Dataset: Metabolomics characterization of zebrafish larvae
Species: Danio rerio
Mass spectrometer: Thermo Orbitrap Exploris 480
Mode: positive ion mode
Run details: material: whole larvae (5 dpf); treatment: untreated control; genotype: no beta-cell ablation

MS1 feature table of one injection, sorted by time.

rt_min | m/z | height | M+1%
2.28 | 201.033 | 1.8e5 | -
2.28 | 232.170 | 1.6e5 | -
2.28 | 812.545 | 1.3e5 | -
2.28 | 358.259 | 1.2e5 | -
2.28 | 159.117 | 1.2e5 | -
2.28 | 532.331 | 1.1e5 | -
2.28 | 291.232 | 1.1e5 | -
2.28 | 137.587 | 1.0e5 | -
2.28 | 178.086 | 1.0e5 | -
2.28 | 319.227 | 1.0e5 | -
2.28 | 275.164 | 9.9e4 | -
2.28 | 247.169 | 9.8e4 | -
2.28 | 484.400 | 9.3e4 | -
2.28 | 388.269 | 8.8e4 | -
2.29 | 222.103 | 4.0e5 | -
2.29 | 427.353 | 2.6e5 | -
2.29 | 257.057 | 2.0e5 | -
2.29 | 174.128 | 1.9e5 | -
2.29 | 324.184 | 1.8e5 | -
2.29 | 473.266 | 1.7e5 | -
2.29 | 286.238 | 1.4e5 | -
2.29 | 265.216 | 1.2e5 | -
2.29 | 432.237 | 1.2e5 | -
2.29 | 263.201 | 1.2e5 | -
2.29 | 302.160 | 1.1e5 | -
2.29 | 314.232 | 1.0e5 | -
2.29 | 398.221 | 9.4e4 | -
2.30 | 297.243 | 5.4e5 | 16
2.30 | 250.180 | 4.7e5 | -
2.30 | 165.078 | 4.1e5 | -
2.30 | 583.602 | 3.6e5 | -
2.30 | 288.217 | 3.4e5 | -
2.30 | 390.195 | 3.3e5 | 24
2.30 | 269.175 | 3.2e5 | -
2.30 | 258.170 | 3.2e5 | -
2.30 | 251.164 | 2.9e5 | -
2.30 | 274.084 | 2.7e5 | -
2.30 | 241.180 | 2.2e5 | -
2.30 | 317.026 | 2.1e5 | -
2.30 | 232.137 | 2.1e5 | -
2.30 | 286.201 | 2.0e5 | -
2.30 | 294.137 | 1.9e5 | -
2.30 | 316.248 | 1.8e5 | -
2.30 | 300.217 | 1.8e5 | -
2.30 | 366.249 | 1.6e5 | -
2.30 | 209.154 | 1.6e5 | -
2.30 | 265.143 | 1.5e5 | -
2.30 | 193.101 | 1.4e5 | -
2.30 | 337.199 | 1.4e5 | -
2.30 | 357.049 | 1.4e5 | -
2.30 | 223.112 | 1.3e5 | -
2.30 | 622.406 | 1.2e5 | -
2.30 | 283.227 | 1.2e5 | -
2.30 | 339.217 | 1.1e5 | -
2.30 | 315.253 | 1.1e5 | -
2.30 | 277.128 | 9.6e4 | -
2.31 | 295.190 | 7.5e5 | 19
2.31 | 776.656 | 7.2e5 | -
2.31 | 277.180 | 6.1e5 | 18
2.31 | 344.243 | 5.6e5 | 22
2.31 | 339.253 | 5.4e5 | 19
2.31 | 313.201 | 3.9e5 | -
2.31 | 302.150 | 3.9e5 | -
2.31 | 267.159 | 3.8e5 | -
2.31 | 253.180 | 3.5e5 | -
2.31 | 271.190 | 3.4e5 | -
2.31 | 249.185 | 3.2e5 | -
2.31 | 187.126 | 2.9e5 | -
2.31 | 415.212 | 2.8e5 | -
2.31 | 239.082 | 2.8e5 | -
2.31 | 253.143 | 2.5e5 | -
2.31 | 299.185 | 2.4e5 | -
2.31 | 307.190 | 2.2e5 | -
2.31 | 330.181 | 2.1e5 | -
2.31 | 300.180 | 2.0e5 | -
2.31 | 256.154 | 2.0e5 | -
2.31 | 510.249 | 1.9e5 | -
2.31 | 334.053 | 1.9e5 | -
2.31 | 237.149 | 1.9e5 | -
2.31 | 270.170 | 1.8e5 | -
2.31 | 181.073 | 1.7e5 | -
2.31 | 582.599 | 1.7e5 | -
2.31 | 158.154 | 1.7e5 | -
2.31 | 389.199 | 1.6e5 | -
2.31 | 323.185 | 1.6e5 | -
2.31 | 321.242 | 1.6e5 | -
2.31 | 308.207 | 1.6e5 | -
2.31 | 223.169 | 1.5e5 | -
2.31 | 346.223 | 1.4e5 | -
2.31 | 759.629 | 1.3e5 | -
2.31 | 249.149 | 1.3e5 | -
2.31 | 284.185 | 1.2e5 | -
2.31 | 346.259 | 1.2e5 | -
2.31 | 258.206 | 1.1e5 | -
2.31 | 225.185 | 1.1e5 | -
2.31 | 309.170 | 1.1e5 | -
2.31 | 221.190 | 1.1e5 | -
2.31 | 318.228 | 1.0e5 | -
2.31 | 318.137 | 9.4e4 | -
2.31 | 191.179 | 9.0e4 | -
